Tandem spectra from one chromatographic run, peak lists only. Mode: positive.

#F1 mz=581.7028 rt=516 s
133.0868 (30), 168.0599 (19), 175.1330 (23), 273.1697 (26), 301.2096 (27), 313.1956 (24), 371.2445 (23), 382.8323 (23), 389.2548 (41), 407.2213 (18), 436.2370 (19), 440.2780 (31), 447.2921 (19), 473.7781 (18), 527.8328 (26), 562.3832 (23), 579.3501 (35), 581.7039 (100)

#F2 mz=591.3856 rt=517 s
99.0819 (14), 221.1401 (8), 234.1085 (8), 256.1736 (8), 313.1997 (10), 389.2556 (19), 395.2026 (8), 437.2411 (10), 495.2711 (8), 505.3140 (9), 506.2902 (13), 536.3392 (9), 560.2076 (10), 569.3759 (13), 588.6826 (10), 589.3801 (10), 589.7051 (10), 591.3878 (100)

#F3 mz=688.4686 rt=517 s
117.0557 (39), 117.0946 (39), 197.1131 (44), 313.1997 (46), 331.2074 (35), 387.1993 (73), 389.2143 (70), 389.2618 (36), 447.2590 (45), 505.2885 (40), 525.3013 (38), 563.3348 (100), 621.3864 (38), 622.3785 (37), 629.7528 (71), 669.7994 (44), 679.4288 (59), 685.9528 (59)

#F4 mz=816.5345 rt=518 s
99.0811 (2), 102.0703 (2), 117.0934 (6), 157.1063 (2), 175.1365 (4), 215.1632 (2), 233.1772 (4), 273.1880 (2), 389.2694 (2), 447.2902 (3), 449.2447 (2), 463.7415 (2), 507.2818 (2), 699.4041 (2), 739.4477 (2), 787.5323 (3), 788.0260 (2), 816.5352 (100)

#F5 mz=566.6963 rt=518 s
95.0883 (20), 158.9666 (45), 161.0225 (18), 184.8879 (25), 283.2628 (21), 294.9451 (29), 311.3041 (28), 327.2281 (30), 345.6999 (19), 372.2491 (19), 389.2540 (36), 447.2916 (23), 461.2987 (24), 476.3106 (22), 505.3371 (24), 543.0217 (20), 548.3680 (22), 566.6933 (100)

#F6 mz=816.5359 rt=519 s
91.0670 (2), 108.0914 (2), 117.0922 (3), 158.0732 (2), 186.1241 (2), 329.2395 (3), 391.1964 (4), 505.3311 (3), 506.2558 (2), 554.3478 (3), 566.3210 (2), 592.4049 (2), 608.4306 (3), 623.3617 (3), 709.4268 (3), 788.0302 (4), 814.8387 (2), 816.5355 (100)

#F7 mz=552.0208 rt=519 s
87.0469 (28), 103.0127 (28), 178.1235 (40), 191.1687 (27), 240.9226 (28), 313.1901 (44), 338.1947 (26), 380.2397 (25), 381.2327 (26), 437.2023 (25), 454.4318 (30), 482.7878 (29), 483.2989 (26), 483.7492 (25), 512.3200 (27), 526.3195 (28), 533.0127 (25), 552.0154 (100)

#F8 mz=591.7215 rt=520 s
103.0429 (14), 117.0938 (26), 144.0793 (15), 172.0892 (13), 210.1199 (13), 224.1316 (16), 238.1475 (14), 325.7033 (17), 374.2473 (13), 389.2470 (13), 411.2502 (14), 415.7454 (13), 444.7162 (19), 460.3329 (13), 509.3737 (14), 527.8391 (14), 590.0710 (15), 591.7211 (100)

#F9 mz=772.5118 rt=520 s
81.0736 (2), 108.0889 (2), 115.0753 (2), 117.0948 (3), 157.1253 (3), 175.1358 (4), 233.1799 (2), 373.2258 (2), 389.2538 (2), 419.2282 (2), 433.2785 (2), 447.2936 (2), 593.3825 (2), 744.0354 (2), 744.4876 (2), 767.4730 (2), 768.5010 (2), 772.5110 (100)

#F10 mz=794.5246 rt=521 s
117.0973 (2), 157.1255 (3), 175.1349 (3), 177.1197 (2), 291.2197 (2), 313.2029 (2), 389.2666 (3), 437.2239 (2), 447.2982 (2), 463.2455 (2), 563.3862 (2), 579.3436 (2), 757.5154 (2), 791.5347 (3), 791.8381 (2), 792.5241 (2), 793.0104 (2), 794.5231 (100)

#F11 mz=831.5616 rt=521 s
116.0883 (4), 117.0932 (7), 118.0987 (4), 120.0737 (4), 157.1071 (3), 158.0254 (3), 173.1002 (6), 175.1355 (5), 177.1213 (4), 181.0730 (4), 316.1953 (3), 447.2809 (4), 505.3462 (7), 578.5196 (3), 802.0194 (4), 827.5295 (3), 828.5244 (4), 831.5593 (100)

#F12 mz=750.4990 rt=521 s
103.0418 (2), 108.0884 (3), 117.0910 (7), 157.1220 (3), 161.0798 (3), 233.1724 (2), 433.2406 (2), 491.2810 (2), 564.3774 (2), 595.3564 (2), 607.3655 (2), 624.0653 (2), 693.1254 (2), 747.4891 (6), 747.8215 (6), 748.1462 (5), 748.4942 (6), 750.4969 (100)

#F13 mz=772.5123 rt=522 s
87.0474 (3), 103.0421 (3), 108.0885 (4), 186.1256 (2), 226.9522 (2), 233.1756 (3), 303.1461 (2), 331.2115 (2), 389.2604 (3), 419.2234 (2), 433.2268 (2), 477.2819 (2), 505.3361 (2), 710.4466 (2), 743.5267 (3), 744.0051 (2), 767.4672 (2), 772.5126 (100)

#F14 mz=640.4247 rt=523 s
108.0891 (5), 313.1983 (6), 352.2160 (5), 374.7297 (5), 404.7229 (5), 429.7911 (5), 433.2680 (12), 433.7525 (5), 447.2982 (5), 498.8112 (5), 561.3735 (5), 581.0564 (12), 597.3480 (5), 606.4536 (6), 623.3964 (5), 637.3892 (7), 637.7404 (5), 640.4210 (100)

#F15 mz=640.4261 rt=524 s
99.0867 (7), 115.0778 (11), 175.1368 (7), 255.1555 (7), 261.1602 (6), 331.2146 (9), 389.2538 (9), 477.4111 (6), 505.3482 (11), 513.3146 (7), 520.8320 (6), 571.3578 (7), 571.8588 (8), 585.7437 (14), 611.4290 (7), 626.1503 (6), 637.7219 (11), 640.4241 (100)

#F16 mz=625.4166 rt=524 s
103.0435 (13), 117.0975 (10), 216.9230 (10), 411.2391 (10), 447.2960 (10), 478.0015 (11), 489.3384 (12), 503.3154 (9), 505.3418 (11), 540.0158 (15), 570.7208 (10), 597.3568 (11), 622.0381 (43), 622.7233 (12), 623.0449 (24), 623.3841 (36), 623.6994 (9), 625.4124 (100)

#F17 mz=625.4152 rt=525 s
175.1356 (8), 189.0374 (8), 195.0956 (8), 313.2072 (10), 346.2007 (7), 375.2232 (11), 440.2587 (10), 447.3061 (12), 477.9944 (11), 498.2885 (7), 540.0103 (8), 585.1633 (7), 611.3632 (9), 622.0358 (36), 622.7223 (8), 623.0425 (8), 623.3814 (8), 625.4142 (100)

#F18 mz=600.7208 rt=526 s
108.0882 (9), 158.9709 (16), 202.1047 (9), 255.1623 (16), 313.2044 (17), 339.7633 (10), 389.2536 (10), 403.1987 (12), 419.2682 (14), 447.2991 (20), 454.2608 (13), 505.3477 (9), 552.3404 (12), 563.3959 (10), 564.3784 (11), 581.7300 (13), 596.3342 (11), 600.7216 (100)

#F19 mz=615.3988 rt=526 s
89.0678 (16), 206.1577 (16), 238.1919 (16), 255.1607 (19), 313.2114 (21), 361.2050 (16), 389.2529 (24), 437.2465 (17), 491.8096 (29), 505.3417 (24), 509.3378 (18), 521.3223 (17), 549.8390 (25), 553.3254 (16), 585.8464 (18), 596.3981 (18), 613.3917 (16), 615.3979 (100)

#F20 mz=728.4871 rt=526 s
87.0475 (4), 143.0975 (2), 158.9684 (3), 175.1385 (2), 184.8922 (2), 378.8788 (2), 469.8962 (2), 503.3022 (3), 637.0618 (3), 683.4354 (3), 699.4913 (7), 699.9803 (7), 701.0013 (3), 703.4641 (6), 703.6859 (2), 703.7881 (2), 725.4709 (3), 728.4875 (100)

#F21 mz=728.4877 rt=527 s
115.0799 (3), 117.0932 (4), 283.1880 (2), 372.2225 (2), 390.2173 (2), 447.2553 (2), 505.3001 (3), 506.3124 (2), 563.3811 (4), 621.3850 (3), 670.4596 (3), 692.4660 (2), 699.4824 (5), 699.9869 (5), 703.4644 (5), 703.7919 (2), 721.4939 (2), 728.4863 (100)

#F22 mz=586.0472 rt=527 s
133.0866 (38), 233.1791 (19), 316.1820 (17), 319.1413 (20), 377.1791 (18), 385.2430 (18), 389.2641 (17), 435.2261 (21), 461.2782 (17), 468.2811 (20), 493.2728 (16), 505.3464 (20), 537.3015 (22), 546.8358 (17), 555.3339 (21), 566.7115 (17), 567.0486 (20), 586.0428 (100)

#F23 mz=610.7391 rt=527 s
87.0474 (7), 117.0948 (8), 175.1364 (6), 180.0878 (7), 322.6803 (6), 331.2054 (7), 345.2446 (6), 375.7160 (6), 389.2514 (7), 393.2074 (8), 395.2451 (6), 437.2462 (10), 447.2831 (8), 505.3334 (7), 563.3852 (6), 592.3739 (6), 608.7172 (9), 610.7391 (100)

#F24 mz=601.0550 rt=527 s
89.0639 (21), 90.9821 (20), 99.0847 (28), 117.0962 (31), 175.1310 (25), 313.2011 (20), 331.2177 (20), 357.2184 (25), 382.2236 (25), 389.2532 (41), 393.2129 (30), 403.2449 (21), 411.2454 (26), 425.7433 (25), 447.2986 (31), 506.3477 (31), 562.3746 (20), 601.0552 (100)

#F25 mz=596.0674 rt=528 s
99.0827 (20), 117.0939 (18), 311.2990 (13), 313.2032 (14), 381.2889 (13), 389.2564 (15), 404.2595 (12), 417.7643 (12), 421.2116 (16), 425.2413 (13), 447.2965 (27), 462.7863 (12), 535.3448 (20), 571.3713 (21), 581.3458 (15), 593.7202 (15), 594.3909 (22), 596.0602 (100)

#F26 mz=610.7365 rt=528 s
117.0938 (13), 175.1353 (7), 313.2032 (11), 331.2035 (8), 349.1868 (7), 371.2539 (6), 389.2484 (8), 409.1815 (6), 447.2974 (7), 448.3103 (8), 451.2561 (6), 491.2928 (6), 498.3063 (8), 503.3179 (7), 505.3431 (8), 554.3426 (7), 593.3112 (8), 610.7346 (100)

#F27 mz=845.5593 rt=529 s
103.0411 (5), 117.0949 (7), 140.0723 (3), 158.0764 (3), 186.1238 (5), 195.8062 (3), 233.1761 (4), 254.1362 (3), 333.1453 (4), 389.2576 (3), 563.3729 (5), 713.4672 (3), 797.4774 (5), 809.5566 (3), 816.5497 (6), 839.1630 (4), 841.6049 (3), 845.5590 (100)

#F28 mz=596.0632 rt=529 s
97.0723 (7), 115.0795 (9), 131.0757 (8), 175.1394 (10), 313.1997 (7), 331.2097 (8), 363.1669 (8), 389.2517 (13), 401.8597 (7), 403.2557 (8), 510.3015 (7), 512.3132 (7), 524.3140 (7), 547.3469 (7), 593.6981 (9), 594.0391 (10), 594.3582 (7), 596.0577 (100)

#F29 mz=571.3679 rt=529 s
117.0947 (17), 157.1270 (14), 175.1376 (18), 184.8874 (15), 275.1123 (18), 332.2191 (15), 333.1549 (24), 362.1941 (13), 380.2552 (15), 389.2534 (18), 402.7728 (13), 416.2773 (13), 429.2863 (17), 447.2900 (15), 535.3431 (16), 568.5720 (24), 569.5498 (15), 571.3696 (100)

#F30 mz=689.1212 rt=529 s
116.0809 (6), 117.0930 (6), 124.0842 (5), 133.0871 (4), 144.0784 (5), 188.1021 (7), 389.2587 (6), 452.2634 (4), 463.2900 (4), 476.2895 (6), 551.3245 (5), 623.3958 (6), 634.0993 (6), 649.4368 (4), 651.8931 (5), 653.4055 (5), 667.4253 (4), 689.1193 (100)

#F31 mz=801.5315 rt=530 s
103.0433 (3), 108.0900 (4), 111.1241 (2), 117.0934 (5), 331.2073 (2), 349.2554 (2), 361.1913 (2), 371.2398 (2), 419.2603 (3), 447.3044 (2), 448.2980 (2), 709.4396 (3), 766.0309 (2), 768.4849 (3), 781.8386 (2), 799.4797 (3), 799.5182 (2), 801.5314 (100)

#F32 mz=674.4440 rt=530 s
117.0948 (7), 175.1349 (6), 177.1178 (5), 331.2114 (5), 349.2085 (5), 388.2425 (6), 389.2492 (6), 389.7420 (5), 503.3277 (6), 597.3467 (5), 615.0801 (7), 651.4315 (5), 670.9625 (16), 671.4684 (8), 671.9542 (9), 672.1181 (6), 672.6146 (5), 674.4405 (100)

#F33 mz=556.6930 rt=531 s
71.9842 (26), 90.9799 (31), 115.0774 (35), 133.0885 (27), 157.0896 (26), 162.9968 (25), 163.1746 (25), 257.1589 (24), 320.8652 (36), 331.2101 (40), 347.0966 (25), 365.2270 (37), 389.2573 (43), 401.2501 (25), 447.2940 (49), 458.3014 (25), 521.3015 (24), 556.6934 (100)

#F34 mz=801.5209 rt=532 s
108.0849 (2), 117.0916 (2), 117.9251 (2), 157.1197 (2), 175.1329 (2), 233.1768 (3), 389.2485 (2), 419.2218 (3), 493.9973 (2), 593.3566 (2), 593.3945 (2), 679.4453 (2), 772.5225 (4), 773.0186 (3), 773.5268 (2), 782.1718 (3), 797.4708 (2), 801.5217 (100)

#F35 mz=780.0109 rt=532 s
99.0795 (2), 108.0873 (3), 115.0757 (2), 117.0888 (3), 140.0695 (2), 161.0764 (3), 175.1339 (3), 277.1646 (3), 375.1931 (2), 433.2404 (2), 549.3131 (4), 607.3604 (3), 666.4208 (2), 723.4388 (2), 750.5032 (6), 751.0081 (6), 771.9778 (3), 780.0093 (100)

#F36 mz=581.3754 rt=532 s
103.0456 (10), 147.0719 (11), 155.0979 (9), 164.1003 (9), 175.1306 (10), 188.1030 (11), 301.1367 (13), 371.2354 (10), 389.2450 (16), 407.2233 (12), 419.2291 (9), 434.1345 (9), 447.2973 (11), 454.2851 (10), 512.7962 (10), 577.9709 (10), 579.3572 (23), 581.3740 (100)

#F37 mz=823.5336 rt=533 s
87.0459 (5), 117.0923 (7), 131.0707 (5), 133.0832 (5), 137.1091 (7), 175.1345 (6), 233.1702 (5), 331.2142 (5), 358.6977 (4), 389.2508 (4), 577.3163 (4), 621.4039 (4), 725.4681 (5), 753.4521 (4), 781.5406 (4), 794.5689 (4), 795.0430 (5), 823.5345 (100)

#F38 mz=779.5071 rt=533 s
87.0434 (1), 103.0410 (2), 117.0942 (2), 157.1086 (2), 157.1327 (2), 175.1326 (1), 189.1103 (2), 273.2016 (2), 331.2028 (2), 389.2512 (2), 723.4438 (1), 724.4556 (2), 732.4686 (1), 737.4678 (3), 750.5151 (2), 751.0185 (2), 776.4743 (2), 779.5068 (100)

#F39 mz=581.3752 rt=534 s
103.0416 (14), 117.0933 (27), 156.0624 (15), 255.1601 (14), 301.1407 (17), 309.1637 (14), 331.2022 (20), 342.1941 (14), 342.2198 (14), 380.7233 (14), 389.2398 (20), 424.2557 (14), 447.2935 (25), 455.2695 (15), 561.6896 (15), 579.0225 (19), 579.3453 (22), 581.3740 (100)

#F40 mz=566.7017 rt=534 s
90.9793 (16), 107.9704 (11), 158.9648 (13), 175.1339 (24), 226.9504 (44), 303.0425 (11), 305.9077 (11), 330.9869 (11), 331.2127 (30), 373.2385 (15), 387.2246 (12), 389.2424 (13), 390.2628 (14), 450.2701 (14), 461.2912 (17), 505.2924 (12), 551.3367 (14), 566.6989 (100)

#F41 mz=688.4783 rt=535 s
115.0745 (29), 117.0922 (47), 175.1320 (65), 176.1339 (26), 233.1701 (30), 331.2110 (34), 371.2318 (44), 389.2458 (100), 390.2506 (30), 447.2879 (77), 448.2903 (36), 449.2806 (28), 505.3308 (76), 563.3771 (45), 564.3729 (57), 621.4110 (71), 679.4510 (43), 680.4557 (30)

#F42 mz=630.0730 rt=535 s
89.0603 (8), 117.0941 (14), 175.1322 (8), 197.1168 (9), 233.1729 (8), 324.1876 (7), 342.7233 (7), 347.2020 (7), 375.2209 (8), 447.2433 (7), 447.2839 (11), 563.3694 (10), 592.3506 (9), 592.8464 (7), 605.7083 (7), 627.7239 (8), 628.0543 (7), 630.0695 (100)

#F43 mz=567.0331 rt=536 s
81.0615 (30), 117.0911 (40), 133.0839 (42), 144.0759 (31), 158.9664 (26), 169.1757 (27), 221.0113 (27), 255.0708 (30), 259.1732 (30), 262.8667 (26), 389.2437 (49), 427.2768 (37), 432.2882 (33), 447.2837 (30), 461.2990 (27), 512.2191 (30), 548.0948 (30), 567.0359 (100)

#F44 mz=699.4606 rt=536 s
115.0727 (1), 117.0896 (2), 133.0857 (1), 177.1100 (1), 186.1222 (1), 331.2023 (2), 349.1693 (1), 371.2346 (1), 390.2501 (1), 446.6931 (1), 447.2852 (3), 487.3261 (1), 505.3251 (2), 563.3712 (1), 695.9368 (1), 696.4312 (1), 697.7504 (1), 699.4607 (100)

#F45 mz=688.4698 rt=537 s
97.0675 (22), 108.0845 (20), 115.0738 (33), 117.0898 (93), 175.1313 (37), 233.1693 (36), 313.1896 (24), 331.2049 (32), 371.2304 (30), 389.2404 (100), 390.2455 (21), 447.2826 (98), 505.3240 (67), 506.3282 (27), 563.3655 (39), 564.3589 (19), 621.4055 (49), 679.4421 (28)

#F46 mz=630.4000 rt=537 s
99.0794 (7), 133.0837 (9), 175.1286 (11), 270.0016 (6), 313.1965 (14), 389.2349 (10), 447.2870 (13), 502.8124 (6), 503.3118 (8), 592.3788 (9), 596.3443 (8), 611.3553 (8), 625.3578 (7), 627.3783 (10), 627.7195 (18), 628.3016 (7), 628.6384 (19), 630.3978 (100)

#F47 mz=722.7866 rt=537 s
99.0816 (5), 117.0883 (5), 133.0852 (6), 136.0917 (4), 144.0739 (7), 349.1856 (5), 367.2095 (5), 389.2284 (5), 393.2018 (4), 396.2366 (6), 521.3260 (5), 657.7521 (6), 663.4277 (6), 683.4180 (5), 684.4123 (5), 720.4660 (4), 720.9675 (9), 722.7861 (100)

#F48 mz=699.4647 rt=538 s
99.0791 (2), 117.0910 (3), 133.0873 (2), 313.1938 (2), 319.1687 (2), 346.1813 (2), 373.2281 (2), 389.2467 (2), 405.2451 (2), 407.2315 (2), 447.7580 (2), 465.2455 (2), 468.2897 (2), 505.3334 (3), 600.3774 (2), 621.3898 (3), 639.3714 (2), 699.4644 (100)

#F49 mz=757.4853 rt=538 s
108.0871 (4), 175.1286 (3), 215.1590 (2), 233.1718 (2), 313.1913 (2), 389.2263 (2), 389.2366 (2), 447.2820 (2), 505.3292 (3), 535.3413 (2), 565.3118 (2), 593.3784 (2), 697.4484 (3), 728.4838 (3), 728.9895 (5), 729.4855 (3), 743.5271 (2), 757.4871 (100)

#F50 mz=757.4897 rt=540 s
97.0673 (3), 117.0922 (8), 157.1209 (6), 175.1348 (3), 313.1990 (3), 345.2174 (5), 361.2309 (5), 383.2848 (3), 505.3213 (4), 651.4229 (3), 697.4681 (4), 709.1199 (3), 728.4888 (4), 754.1444 (3), 754.4437 (4), 754.7862 (4), 755.4440 (4), 757.4891 (100)

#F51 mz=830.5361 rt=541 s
117.0916 (2), 175.1310 (3), 291.2151 (2), 303.1430 (2), 346.2087 (2), 447.2873 (3), 477.2638 (3), 503.3079 (2), 505.3297 (2), 563.3646 (2), 651.3838 (2), 737.4810 (2), 771.5361 (2), 786.1710 (2), 786.4949 (2), 801.5284 (2), 825.4998 (2), 830.5339 (100)

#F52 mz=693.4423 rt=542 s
117.0910 (14), 175.1296 (5), 188.0974 (5), 305.1569 (5), 369.2234 (5), 405.2373 (6), 447.2877 (8), 469.2598 (5), 506.3326 (6), 524.3367 (6), 634.0955 (6), 634.4109 (6), 639.0884 (7), 690.4955 (5), 690.7605 (13), 691.0756 (5), 691.4233 (6), 693.4420 (100)

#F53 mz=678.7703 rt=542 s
99.0814 (8), 108.0845 (8), 115.0744 (7), 133.0872 (14), 177.1114 (6), 233.1732 (10), 405.2386 (8), 418.2474 (11), 419.2570 (7), 433.2366 (8), 437.2319 (7), 465.2468 (6), 477.3063 (6), 668.4127 (6), 675.9222 (8), 676.0810 (8), 676.7502 (8), 678.7667 (100)

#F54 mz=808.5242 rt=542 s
108.0861 (4), 117.0941 (2), 157.1169 (2), 175.1354 (2), 235.1614 (3), 237.1257 (2), 317.1616 (2), 375.1881 (2), 389.2506 (4), 447.2880 (2), 505.3345 (3), 549.3121 (2), 666.4003 (5), 740.4924 (2), 780.0193 (6), 786.1561 (3), 786.4921 (4), 808.5238 (100)

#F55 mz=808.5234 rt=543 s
103.0384 (2), 108.0841 (2), 157.1027 (2), 175.1293 (2), 219.1212 (2), 233.1710 (1), 237.1333 (2), 255.1521 (2), 375.1899 (3), 389.2494 (2), 665.4081 (2), 764.1674 (2), 779.5125 (3), 780.0139 (1), 787.1597 (2), 801.9473 (2), 806.5018 (2), 808.5250 (100)

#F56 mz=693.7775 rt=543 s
87.0603 (6), 89.0656 (5), 135.1532 (5), 186.2391 (5), 210.1190 (5), 331.1994 (7), 349.1780 (6), 353.1956 (5), 389.2478 (6), 447.2912 (9), 479.8091 (5), 491.3104 (5), 535.8170 (6), 594.8693 (6), 622.3785 (6), 622.8724 (5), 634.7571 (5), 693.7756 (100)

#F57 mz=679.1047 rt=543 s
115.0777 (7), 117.0922 (6), 144.0719 (5), 176.1361 (4), 177.1127 (4), 188.1033 (5), 319.1662 (6), 446.8028 (4), 468.7954 (5), 527.2955 (5), 549.3478 (4), 563.3685 (4), 619.4135 (6), 664.0959 (6), 676.0885 (5), 676.6713 (6), 677.0528 (8), 679.1015 (100)

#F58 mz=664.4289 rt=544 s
80.0550 (5), 99.0811 (6), 117.0924 (7), 133.0675 (5), 133.0848 (10), 144.0770 (6), 177.1094 (5), 313.1905 (6), 388.2391 (6), 435.2545 (5), 445.2492 (5), 447.2770 (5), 505.3288 (6), 609.4099 (6), 610.3826 (5), 637.4103 (6), 662.0751 (6), 664.4265 (100)

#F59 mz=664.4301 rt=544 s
115.0741 (5), 117.0920 (6), 165.1175 (4), 311.2847 (4), 314.1974 (5), 380.2375 (5), 432.7680 (5), 447.2878 (4), 451.2096 (5), 454.2790 (5), 563.3629 (5), 605.3713 (5), 609.4014 (6), 657.0412 (5), 661.3922 (5), 662.0742 (7), 662.4340 (6), 664.4282 (100)

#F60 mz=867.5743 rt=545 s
151.0838 (3), 175.1325 (6), 244.1571 (3), 389.2471 (5), 487.3220 (3), 505.3219 (3), 665.4110 (3), 681.4631 (3), 739.4724 (4), 783.5217 (3), 797.4963 (4), 838.0429 (4), 864.0637 (4), 864.2320 (4), 864.5416 (7), 864.8981 (4), 865.2214 (4), 867.5729 (100)

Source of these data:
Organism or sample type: Mus musculus
Instrument: maXis
Method: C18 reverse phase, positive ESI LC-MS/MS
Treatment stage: Post-treatment
Material: feces
Time: day after treatment: d8
Treatment: drinking water only (control)
Accession: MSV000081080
